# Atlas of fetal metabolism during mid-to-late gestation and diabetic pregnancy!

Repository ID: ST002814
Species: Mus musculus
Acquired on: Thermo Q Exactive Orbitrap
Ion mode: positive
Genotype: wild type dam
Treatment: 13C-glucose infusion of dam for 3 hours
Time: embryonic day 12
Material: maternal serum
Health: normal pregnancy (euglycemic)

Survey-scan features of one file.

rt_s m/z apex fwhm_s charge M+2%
160 243.097 7.5e4 25 - -
160 226.216 6.0e4 25 - -
160 563.684 4.6e4 22 - -
160 216.122 4.3e4 46 - -
160 164.128 3.8e4 18 - -
163 176.128 1.8e5 37 - -
163 262.023 1.4e5 37 - -
163 188.091 1.4e5 52 - -
163 176.037 1.3e5 43 - -
163 283.329 1.2e5 18 - -
163 280.310 1.1e5 18 - -
163 311.304 9.8e4 49 - -
163 434.335 9.0e4 19 - -
163 123.040 7.5e4 31 - -
163 123.019 6.2e4 24 - -
163 228.122 4.8e4 123 - -
163 112.076 4.5e4 15 - -
166 309.325 3.1e5 55 - -
166 247.107 2.6e5 49 - -
166 266.138 6.2e4 46 - -
169 190.107 2.7e5 310 - -
169 180.065 2.1e5 52 - -
169 380.086 2.1e5 52 - -
169 190.086 1.6e5 37 - -
169 246.133 3.1e4 107 - -
172 148.133 2.0e5 40 - -
172 139.050 1.0e5 34 - -
172 144.065 9.4e4 100 - -
172 233.091 7.8e4 37 - -
172 257.148 5.7e4 104 - -
172 244.190 3.4e4 66 - -
172 274.164 3.0e4 63 - -
175 142.086 1.3e5 49 - -
175 206.084 6.7e4 22 - -
175 310.328 6.3e4 40 - -
175 160.108 5.7e4 27 - -
175 85.065 4.5e4 31 - -
179 286.102 1.3e5 37 - -
179 109.032 8.1e4 24 - -
179 158.081 6.3e4 87 - -
179 231.133 5.7e4 52 - -
179 532.353 4.8e4 34 - -
179 239.148 3.3e4 21 - -
179 178.053 2.8e4 63 - -
182 168.065 1.7e5 31 - -
182 240.101 5.7e4 34 - -
182 118.123 5.5e4 34 - -
182 154.061 5.5e4 37 - -
182 128.070 4.0e4 53 - -
185 590.358 3.3e5 27 1 -
185 281.294 2.5e5 46 - -
185 283.103 7.0e4 40 - -
185 221.015 6.6e4 47 - -
185 297.143 6.5e4 58 - -
185 151.061 5.5e4 37 - -
185 510.353 5.3e4 40 - -
185 637.302 5.1e4 15 - -
185 905.590 4.9e4 18 - -
185 836.604 4.4e4 15 - -
185 229.081 3.4e4 37 - -
185 876.793 3.1e4 18 - -
185 350.206 3.0e4 18 - -
185 210.185 3.0e4 21 - -
185 781.552 2.6e4 21 - -
188 219.018 2.1e5 43 - -
188 168.101 1.4e5 40 - -
188 169.060 1.3e5 43 - -
188 283.226 1.0e5 31 - -
188 280.208 8.3e4 31 - -
188 207.158 5.9e4 110 - -
188 176.091 5.1e4 95 - -
188 330.169 4.9e4 107 - -
188 351.242 4.9e4 15 - -
188 240.999 4.8e4 43 - -
188 462.150 3.9e4 15 - -
188 434.779 3.9e4 12 - -
188 294.860 3.6e4 12 - -
188 192.229 3.5e4 18 - -
188 300.299 3.3e4 24 - -
188 756.551 3.2e4 21 - -
188 401.246 2.2e4 79 - -
191 282.156 3.7e5 28 1 -
191 212.103 8.1e4 28 - -
191 116.070 7.2e4 113 - -
191 113.035 7.1e4 40 - -
191 172.152 6.6e4 86 - -
191 83.085 6.5e4 31 - -
191 280.142 5.4e4 21 - -
191 236.044 5.0e4 40 - -
191 563.903 4.7e4 12 - -
191 593.595 4.2e4 15 - -
191 134.081 3.7e4 46 - -
191 101.071 3.4e4 192 - -
191 165.113 3.4e4 107 - -
191 146.980 3.4e4 66 - -
191 296.294 3.4e4 18 - -
191 207.123 3.2e4 82 - -
191 189.113 2.9e4 80 - -
191 256.372 2.8e4 15 - -
191 452.383 2.7e4 28 - -
